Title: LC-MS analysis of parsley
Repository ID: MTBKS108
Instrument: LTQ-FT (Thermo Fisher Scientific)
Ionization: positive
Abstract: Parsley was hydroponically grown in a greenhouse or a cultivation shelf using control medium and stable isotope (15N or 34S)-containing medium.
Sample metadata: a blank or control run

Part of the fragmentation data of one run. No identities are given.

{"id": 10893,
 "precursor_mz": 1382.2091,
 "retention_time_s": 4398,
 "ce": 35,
 "mzs": [1128.4883, 1129.9849, 1277.5757],
 "intensities": [100, 31, 38]}

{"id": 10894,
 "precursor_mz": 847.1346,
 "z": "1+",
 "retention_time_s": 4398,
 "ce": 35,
 "mzs": [577.9805, 594.1965, 595.0877, 596.1452, 597.2421, 721.9647, 722.5726, 764.0682, 829.8309],
 "intensities": [4, 13, 71, 100, 86, 19, 14, 6, 8]}

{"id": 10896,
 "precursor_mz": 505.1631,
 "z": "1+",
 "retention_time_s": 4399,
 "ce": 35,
 "mzs": [241.2053, 253.1755, 254.1642, 282.2911, 291.2032, 309.2458, 310.3603, 313.1989, 332.3789, 333.3073, 335.3892, 373.2513, 391.9513, 412.3512, 460.3662, 465.2779, 470.7004, 477.7741, 485.1513, 487.4649, 488.8215, 495.9998],
 "intensities": [9, 95, 100, 8, 8, 6, 6, 12, 6, 5, 11, 4, 5, 5, 6, 6, 8, 9, 9, 20, 11, 9]}

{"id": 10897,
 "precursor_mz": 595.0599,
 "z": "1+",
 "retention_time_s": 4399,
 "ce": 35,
 "mzs": [307.0597, 342.3803, 343.0516, 360.7919],
 "intensities": [4, 9, 100, 7]}

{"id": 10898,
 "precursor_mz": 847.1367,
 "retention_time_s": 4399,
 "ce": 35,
 "mzs": [343.1795, 594.2782, 595.1498, 596.1852, 720.8476, 828.6301],
 "intensities": [5, 40, 100, 31, 5, 4]}

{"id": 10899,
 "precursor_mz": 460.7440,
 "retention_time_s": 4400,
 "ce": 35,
 "mzs": [209.0508, 211.0319, 253.0866, 281.2863, 306.1246, 309.6797, 349.1086, 360.3759, 373.4298, 387.1368, 389.2751, 394.1873, 397.4156, 414.2190, 415.0520, 418.9921, 424.8029, 429.0763, 433.1730, 442.2226, 443.1928, 449.6543],
 "intensities": [14, 12, 50, 14, 24, 21, 20, 13, 38, 25, 14, 20, 19, 48, 39, 23, 14, 27, 26, 100, 67, 16]}

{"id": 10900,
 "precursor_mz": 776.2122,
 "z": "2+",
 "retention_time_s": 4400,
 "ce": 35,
 "mzs": [481.9720, 523.9746, 599.7698, 626.8056, 635.3405, 641.6534, 649.6290, 650.4686, 663.6000, 680.2151, 691.5004, 703.3622, 716.1853, 720.9365, 729.1533, 732.4186, 753.7717, 757.0835, 757.9899, 758.8016, 932.1464, 1298.8462],
 "intensities": [12, 38, 49, 24, 26, 13, 100, 30, 15, 15, 53, 33, 18, 18, 16, 18, 27, 51, 67, 56, 21, 12]}

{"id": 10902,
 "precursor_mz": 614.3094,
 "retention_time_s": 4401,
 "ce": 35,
 "mzs": [251.2469, 253.0977, 254.2643, 316.2945, 342.1584, 343.1398, 344.0933, 361.4310, 362.1256, 478.1847, 484.2590, 488.0707, 509.0473, 523.2283, 567.9040, 568.6669, 570.3605, 579.4257, 581.6216, 586.3820, 595.8812, 596.9058],
 "intensities": [13, 40, 27, 20, 13, 14, 20, 15, 17, 27, 22, 26, 16, 16, 26, 24, 15, 22, 13, 21, 100, 19]}

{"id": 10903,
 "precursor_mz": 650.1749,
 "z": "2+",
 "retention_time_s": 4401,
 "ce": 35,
 "mzs": [397.9885, 524.2557],
 "intensities": [8, 100]}

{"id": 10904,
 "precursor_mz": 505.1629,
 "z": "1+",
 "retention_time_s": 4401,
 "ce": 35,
 "mzs": [211.1151, 248.2896, 253.0802, 254.1735, 287.1380, 313.0558, 350.2672, 378.3470, 379.7377, 380.4507, 418.2243, 425.4114, 438.9073, 443.3392, 456.7251, 460.0748, 464.7672, 470.4580, 484.5639, 487.6578, 488.4500, 497.5876],
 "intensities": [8, 9, 100, 96, 5, 9, 10, 13, 10, 8, 5, 5, 5, 7, 12, 15, 13, 9, 13, 25, 22, 10]}

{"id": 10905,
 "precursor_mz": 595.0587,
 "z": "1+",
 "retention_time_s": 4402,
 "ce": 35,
 "mzs": [343.0114],
 "intensities": [100]}

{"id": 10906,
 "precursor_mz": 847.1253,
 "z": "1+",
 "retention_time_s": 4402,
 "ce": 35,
 "mzs": [306.1821, 342.9589, 593.3745, 594.2885, 595.1891, 596.2079, 721.3123, 825.7061],
 "intensities": [4, 5, 8, 65, 100, 27, 8, 6]}

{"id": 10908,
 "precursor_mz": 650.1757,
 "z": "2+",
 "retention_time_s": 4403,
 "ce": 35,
 "mzs": [398.0710, 524.1669],
 "intensities": [8, 100]}

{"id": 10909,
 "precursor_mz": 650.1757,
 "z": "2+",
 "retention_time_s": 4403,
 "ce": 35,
 "mzs": [398.1698, 524.1426],
 "intensities": [19, 100]}

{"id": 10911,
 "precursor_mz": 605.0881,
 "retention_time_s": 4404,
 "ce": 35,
 "mzs": [307.0452, 309.1321, 352.1119, 353.0635],
 "intensities": [4, 16, 10, 100]}

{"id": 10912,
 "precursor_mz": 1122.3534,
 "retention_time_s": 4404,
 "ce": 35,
 "mzs": [646.1293, 653.7765, 679.0074, 758.9783, 778.1921, 878.1155, 880.1239, 890.0967, 971.2557, 990.1534, 990.9869],
 "intensities": [6, 5, 4, 5, 8, 6, 7, 12, 5, 100, 9]}

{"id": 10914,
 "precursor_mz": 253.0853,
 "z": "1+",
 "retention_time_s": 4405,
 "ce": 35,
 "mzs": [128.9772, 150.9168, 170.9859, 238.0445],
 "intensities": [10, 100, 8, 15]}

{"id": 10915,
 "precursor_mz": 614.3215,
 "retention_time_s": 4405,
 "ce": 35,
 "mzs": [253.1939, 269.3106, 309.3788, 361.2484, 362.0788, 369.2800, 488.8711, 524.6055, 539.3306, 549.3283, 553.3878, 555.5871, 561.0456, 568.1157, 569.6785, 573.0934, 578.5299, 587.2794, 595.3309, 596.2045, 597.2618, 605.5516],
 "intensities": [24, 24, 23, 24, 53, 42, 51, 27, 21, 19, 22, 66, 22, 39, 35, 29, 21, 23, 33, 100, 55, 26]}

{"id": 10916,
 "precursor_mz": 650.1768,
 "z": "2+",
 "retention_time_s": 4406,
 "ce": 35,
 "mzs": [398.1461, 524.2704],
 "intensities": [9, 100]}

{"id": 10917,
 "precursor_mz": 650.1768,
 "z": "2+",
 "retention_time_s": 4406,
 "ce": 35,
 "mzs": [398.0828, 524.1210],
 "intensities": [19, 100]}

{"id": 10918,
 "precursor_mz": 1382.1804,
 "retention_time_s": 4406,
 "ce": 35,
 "mzs": [1208.0251],
 "intensities": [100]}

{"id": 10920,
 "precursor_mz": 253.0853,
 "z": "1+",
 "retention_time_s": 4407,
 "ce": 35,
 "mzs": [129.0694, 151.0039, 151.9786, 167.0663, 197.1797, 225.1609, 234.9163, 238.1259],
 "intensities": [14, 100, 8, 5, 8, 6, 4, 16]}

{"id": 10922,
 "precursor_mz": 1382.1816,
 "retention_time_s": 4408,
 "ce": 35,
 "mzs": [1364.1266],
 "intensities": [100]}

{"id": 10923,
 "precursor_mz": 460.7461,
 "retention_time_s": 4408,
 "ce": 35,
 "mzs": [192.9761, 253.1495, 334.8183, 389.3592, 396.1887, 397.4350, 401.4145, 403.1180, 414.1990, 415.1236, 416.1428, 417.0297, 419.1921, 420.2222, 424.3629, 429.0899, 439.6842, 442.2044, 443.1548, 444.2249, 451.1016, 452.3469],
 "intensities": [12, 19, 13, 8, 13, 40, 8, 12, 44, 21, 12, 9, 28, 12, 18, 10, 14, 100, 60, 14, 13, 18]}

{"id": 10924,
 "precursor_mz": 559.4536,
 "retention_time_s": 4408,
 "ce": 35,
 "mzs": [253.1134, 257.8610, 307.3333, 308.0807, 309.2191, 313.0497, 319.3317, 326.8644, 342.1020, 343.0623, 417.4434, 423.2830, 429.3476, 433.1438, 513.4275, 514.2291, 523.7437, 527.2940, 541.2205, 542.3301, 545.3926, 550.9167],
 "intensities": [14, 12, 100, 22, 15, 29, 12, 21, 13, 18, 19, 17, 20, 60, 22, 11, 21, 33, 33, 21, 29, 38]}

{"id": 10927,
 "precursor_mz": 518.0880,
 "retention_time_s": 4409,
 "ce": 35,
 "mzs": [299.2464, 303.2781, 334.9531, 362.3419, 384.9294, 391.0328, 391.8113, 420.1511, 421.4061, 432.3846, 445.9601, 462.2568, 472.1805, 475.5424, 476.4139, 477.2107, 482.4414, 485.7336, 499.5644, 500.5916, 503.3376, 513.9814],
 "intensities": [14, 17, 12, 12, 16, 31, 33, 13, 19, 20, 12, 30, 21, 16, 22, 17, 27, 20, 100, 20, 11, 14]}

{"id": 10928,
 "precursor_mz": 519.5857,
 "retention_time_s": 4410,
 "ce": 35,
 "mzs": [254.7489, 271.2176, 345.4224, 361.3004, 379.3622, 391.2238, 393.0509, 405.2388, 417.3074, 458.0387, 459.6542, 473.0192, 474.3405, 475.9266, 477.9282, 478.9706, 483.1578, 489.2551, 501.4249, 502.1651, 503.3041, 505.1157],
 "intensities": [14, 15, 13, 21, 14, 21, 27, 13, 34, 14, 25, 27, 20, 40, 16, 14, 15, 33, 100, 19, 13, 14]}

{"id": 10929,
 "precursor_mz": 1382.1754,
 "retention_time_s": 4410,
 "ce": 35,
 "mzs": [723.6498, 1324.6864],
 "intensities": [21, 100]}

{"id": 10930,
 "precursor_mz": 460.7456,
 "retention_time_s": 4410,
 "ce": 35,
 "mzs": [261.1403, 287.2473, 345.3922, 347.3638, 367.0710, 370.7817, 375.2919, 388.2695, 397.3867, 398.2688, 411.9828, 414.1790, 415.1640, 416.2069, 417.4101, 421.6717, 433.4001, 442.2325, 443.2859, 446.7599, 451.1813, 455.3318],
 "intensities": [6, 7, 10, 6, 6, 12, 8, 8, 49, 10, 18, 25, 21, 16, 6, 15, 9, 36, 100, 12, 14, 6]}

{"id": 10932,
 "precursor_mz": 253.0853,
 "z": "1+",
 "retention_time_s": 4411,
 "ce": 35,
 "mzs": [129.0246, 151.0282, 152.0033, 167.1242, 179.1522, 197.1161, 225.1795, 238.0587, 239.1918],
 "intensities": [14, 100, 13, 5, 4, 5, 8, 17, 5]}

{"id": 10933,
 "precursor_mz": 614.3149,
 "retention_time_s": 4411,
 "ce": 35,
 "mzs": [232.1246, 295.0884, 325.2304, 360.0564, 412.4625, 413.3140, 425.1773, 451.5217, 491.2236, 504.4084, 507.5150, 519.4035, 525.9804, 553.6186, 554.4186, 567.6180, 571.4405, 577.9459, 586.0676, 595.3917, 596.2018, 597.0939],
 "intensities": [11, 14, 13, 18, 27, 11, 17, 13, 11, 24, 32, 11, 16, 17, 11, 48, 27, 32, 11, 100, 37, 46]}

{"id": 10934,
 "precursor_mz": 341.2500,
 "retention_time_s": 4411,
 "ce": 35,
 "mzs": [135.0705, 247.2636, 323.3309],
 "intensities": [5, 5, 100]}

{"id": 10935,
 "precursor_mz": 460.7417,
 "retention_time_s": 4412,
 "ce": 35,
 "mzs": [192.9605, 241.0169, 255.0826, 271.1288, 286.1993, 322.3614, 323.3499, 337.0722, 386.3215, 397.3434, 398.3604, 414.4356, 415.1746, 416.9501, 418.1852, 419.2721, 424.2697, 425.2450, 429.0796, 438.6754, 442.2216, 443.2916],
 "intensities": [20, 10, 22, 10, 9, 9, 12, 14, 14, 62, 15, 20, 19, 19, 9, 42, 8, 20, 11, 9, 100, 84]}

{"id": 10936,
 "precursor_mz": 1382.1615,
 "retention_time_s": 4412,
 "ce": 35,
 "mzs": [570.7917, 1264.6663, 1326.9762],
 "intensities": [33, 36, 100]}

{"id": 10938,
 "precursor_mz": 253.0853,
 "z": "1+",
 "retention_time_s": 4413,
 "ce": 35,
 "mzs": [128.9535, 150.9537, 152.0685, 167.0821, 179.0212, 197.1460, 225.1291, 238.1190],
 "intensities": [8, 100, 16, 5, 4, 5, 5, 19]}

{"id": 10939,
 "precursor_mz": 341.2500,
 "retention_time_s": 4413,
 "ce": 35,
 "mzs": [323.2778],
 "intensities": [100]}

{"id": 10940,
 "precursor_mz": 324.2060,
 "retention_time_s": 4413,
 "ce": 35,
 "mzs": [268.1915],
 "intensities": [100]}

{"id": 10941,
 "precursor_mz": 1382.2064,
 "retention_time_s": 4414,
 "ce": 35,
 "mzs": [1050.3615, 1276.6450],
 "intensities": [100, 86]}

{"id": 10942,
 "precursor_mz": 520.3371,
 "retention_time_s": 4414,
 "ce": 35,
 "mzs": [185.2136, 244.2871, 264.9155, 301.6833, 307.1463, 309.3210, 326.1485, 345.3008, 421.3458, 436.7853, 438.8084, 460.2693, 474.4786, 476.8627, 478.9700, 484.4432, 489.5800, 491.3469, 501.8547, 503.4980, 510.7208, 511.8432],
 "intensities": [10, 11, 12, 16, 11, 14, 26, 11, 11, 18, 16, 25, 27, 11, 35, 32, 24, 34, 100, 68, 41, 12]}

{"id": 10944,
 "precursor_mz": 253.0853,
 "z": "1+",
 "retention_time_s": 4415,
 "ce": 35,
 "mzs": [128.9795, 151.0026, 151.9922, 167.0767, 185.1504, 225.2368, 238.0649, 239.1090],
 "intensities": [9, 100, 11, 4, 6, 11, 18, 5]}

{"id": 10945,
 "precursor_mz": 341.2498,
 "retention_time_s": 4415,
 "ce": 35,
 "mzs": [135.1043, 247.2762, 323.2615],
 "intensities": [4, 6, 100]}

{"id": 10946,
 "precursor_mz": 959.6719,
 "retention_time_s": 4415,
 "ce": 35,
 "mzs": [469.2004, 605.1581, 629.7105, 706.6473, 809.0549, 855.4324, 871.7579, 896.0452, 897.8593, 899.2176, 913.0099, 914.7310, 917.6846, 922.8287, 941.0401, 949.9942],
 "intensities": [29, 48, 12, 50, 14, 70, 47, 35, 27, 71, 60, 69, 100, 12, 26, 18]}

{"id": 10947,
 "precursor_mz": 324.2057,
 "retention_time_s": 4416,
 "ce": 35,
 "mzs": [268.1879],
 "intensities": [100]}

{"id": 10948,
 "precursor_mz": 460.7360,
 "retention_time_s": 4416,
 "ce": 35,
 "mzs": [207.1129, 235.0173, 247.2716, 255.1888, 275.2510, 310.3267, 359.8307, 379.1982, 397.3064, 398.3190, 400.4187, 406.3262, 407.4160, 414.3219, 415.2461, 419.3929, 424.6697, 432.2982, 437.4911, 442.3277, 443.3341, 450.9822],
 "intensities": [15, 12, 15, 10, 9, 36, 12, 22, 39, 24, 10, 18, 14, 44, 35, 40, 31, 11, 12, 100, 63, 30]}

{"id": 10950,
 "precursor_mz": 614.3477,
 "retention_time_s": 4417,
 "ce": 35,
 "mzs": [403.1105, 442.3464, 467.4193, 471.3700, 478.1297, 479.5511, 500.5494, 509.7551, 523.8397, 543.1116, 546.9495, 553.5283, 568.3854, 573.2392, 577.1373, 578.3527, 591.0545, 595.7350, 596.5349, 602.7386, 605.0733, 610.3942],
 "intensities": [9, 12, 8, 8, 10, 19, 31, 28, 8, 15, 22, 8, 23, 13, 13, 11, 13, 61, 100, 19, 19, 11]}

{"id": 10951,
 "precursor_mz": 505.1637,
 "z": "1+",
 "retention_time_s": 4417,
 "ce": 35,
 "mzs": [253.1872, 254.2321, 269.0348, 282.9950, 347.4029, 371.4070, 380.7072, 399.4114, 447.3906, 452.3006, 459.1990, 463.8219, 464.4365, 473.1999, 478.0447, 483.3042, 484.2641, 486.3941, 487.2792, 488.1266, 495.4636, 496.3841],
 "intensities": [51, 9, 9, 8, 6, 6, 6, 7, 11, 8, 7, 7, 11, 7, 7, 10, 9, 41, 100, 11, 30, 13]}

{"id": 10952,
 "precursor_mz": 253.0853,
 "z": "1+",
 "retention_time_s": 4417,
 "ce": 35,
 "mzs": [108.8872, 128.9644, 130.0218, 150.9622, 152.0375, 153.1022, 167.1241, 198.0673, 226.0928, 227.2057, 237.2113, 239.0930, 240.0615],
 "intensities": [4, 5, 24, 75, 100, 16, 6, 9, 18, 7, 5, 38, 7]}

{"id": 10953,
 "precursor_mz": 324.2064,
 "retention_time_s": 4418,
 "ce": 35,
 "mzs": [268.1743],
 "intensities": [100]}

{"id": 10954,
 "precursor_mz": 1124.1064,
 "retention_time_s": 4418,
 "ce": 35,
 "mzs": [448.8540, 791.2288, 819.8254, 859.3529, 867.3170, 891.3125, 991.2034, 992.1486, 1008.0610, 1028.9663, 1077.6073, 1087.6799, 1103.9738, 1105.7617],
 "intensities": [51, 86, 15, 24, 10, 80, 100, 55, 37, 31, 29, 20, 17, 80]}

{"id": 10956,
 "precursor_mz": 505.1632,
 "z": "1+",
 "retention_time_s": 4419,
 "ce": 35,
 "mzs": [196.8225, 227.1354, 253.1701, 265.0843, 310.3659, 312.0482, 333.3146, 401.3894, 409.3108, 415.4657, 437.2895, 447.4179, 458.9986, 461.3191, 463.4143, 483.9654, 485.2240, 486.1632, 487.3606, 488.5466, 489.7751, 496.3337],
 "intensities": [12, 14, 75, 14, 16, 23, 14, 12, 17, 18, 15, 15, 49, 10, 15, 10, 22, 18, 100, 42, 23, 21]}

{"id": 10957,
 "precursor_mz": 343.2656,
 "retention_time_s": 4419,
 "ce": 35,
 "mzs": [307.2505, 325.3062],
 "intensities": [4, 100]}

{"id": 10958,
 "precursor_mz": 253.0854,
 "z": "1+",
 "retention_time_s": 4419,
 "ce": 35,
 "mzs": [104.0822, 128.8858, 130.1564, 151.0673, 152.0799, 153.0042, 153.9754, 170.1949, 198.1069, 199.1781, 226.1266, 227.2673, 239.1416, 240.0681],
 "intensities": [4, 10, 21, 100, 100, 17, 4, 5, 9, 5, 17, 5, 40, 7]}

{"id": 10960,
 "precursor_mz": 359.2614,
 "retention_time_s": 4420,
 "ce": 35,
 "mzs": [251.1494, 313.0002, 323.2224, 341.3224, 342.3504],
 "intensities": [7, 7, 8, 100, 6]}

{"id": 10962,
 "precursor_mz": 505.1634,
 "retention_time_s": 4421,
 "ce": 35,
 "mzs": [233.1797, 253.1683, 285.2650, 293.3502, 345.4231, 380.2131, 387.2189, 389.3495, 403.3552, 406.1707, 421.2379, 427.3642, 434.2635, 447.4084, 451.3217, 453.2822, 459.2429, 460.0129, 463.2589, 469.1974, 482.2331, 487.3463],
 "intensities": [4, 18, 7, 5, 4, 7, 5, 9, 5, 4, 5, 5, 13, 14, 7, 7, 9, 7, 5, 10, 8, 100]}

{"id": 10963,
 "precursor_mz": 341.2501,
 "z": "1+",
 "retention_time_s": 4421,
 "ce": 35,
 "mzs": [307.2882, 325.3000],
 "intensities": [5, 100]}

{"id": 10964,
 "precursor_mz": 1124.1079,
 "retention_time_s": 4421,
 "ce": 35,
 "mzs": [780.1246, 855.9437, 879.1627, 930.3804, 974.4139, 991.3602, 994.8976, 1063.3336, 1064.0305, 1101.7710, 1105.4015, 1108.1460, 1115.3455],
 "intensities": [14, 36, 28, 19, 65, 26, 20, 90, 40, 100, 86, 60, 19]}

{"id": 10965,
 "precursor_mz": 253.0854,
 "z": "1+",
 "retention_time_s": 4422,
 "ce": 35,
 "mzs": [104.9632, 129.0179, 130.0435, 151.0095, 151.9795, 153.0970, 158.0240, 166.0336, 170.1067, 194.9727, 198.2100, 209.1290, 210.8072, 226.2504, 237.1827, 238.2078, 239.1579, 240.1517],
 "intensities": [4, 7, 24, 70, 100, 29, 4, 4, 6, 8, 7, 5, 5, 12, 17, 6, 21, 8]}

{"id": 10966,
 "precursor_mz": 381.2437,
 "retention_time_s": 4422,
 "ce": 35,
 "mzs": [340.0642, 362.3594, 363.3109],
 "intensities": [6, 6, 100]}

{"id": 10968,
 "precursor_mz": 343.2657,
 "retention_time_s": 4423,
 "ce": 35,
 "mzs": [307.2709, 325.3684],
 "intensities": [6, 100]}

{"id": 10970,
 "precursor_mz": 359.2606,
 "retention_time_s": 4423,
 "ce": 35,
 "mzs": [317.9428, 323.3243, 341.4212],
 "intensities": [4, 6, 100]}

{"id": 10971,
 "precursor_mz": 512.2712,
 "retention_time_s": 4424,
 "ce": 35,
 "mzs": [283.0440, 295.2015, 330.3692, 338.2170, 341.3217, 368.3229, 393.6505, 395.4236, 413.7945, 420.1565, 424.0031, 453.1959, 466.0103, 468.9797, 471.0252, 480.9141, 492.4636, 493.8361, 494.8539, 498.7830, 510.1664, 512.2784],
 "intensities": [12, 30, 15, 15, 24, 28, 17, 22, 45, 21, 31, 16, 13, 39, 13, 22, 14, 100, 32, 18, 17, 24]}

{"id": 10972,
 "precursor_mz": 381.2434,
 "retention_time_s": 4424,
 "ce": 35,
 "mzs": [321.2935, 343.2840, 362.1682, 363.3214, 364.4146, 372.3142],
 "intensities": [6, 4, 7, 100, 4, 4]}

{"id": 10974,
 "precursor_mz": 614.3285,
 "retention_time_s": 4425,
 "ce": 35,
 "mzs": [253.7384, 309.1536, 329.2637, 409.3749, 440.4213, 465.6971, 499.3958, 513.5739, 518.0684, 534.4320, 542.5055, 550.0797, 567.5273, 568.2513, 569.3954, 570.3532, 585.4598, 590.8321, 595.2790, 595.9589, 596.7861, 605.4667],
 "intensities": [11, 19, 15, 11, 17, 13, 13, 14, 14, 11, 18, 14, 32, 29, 16, 15, 20, 53, 51, 100, 44, 21]}
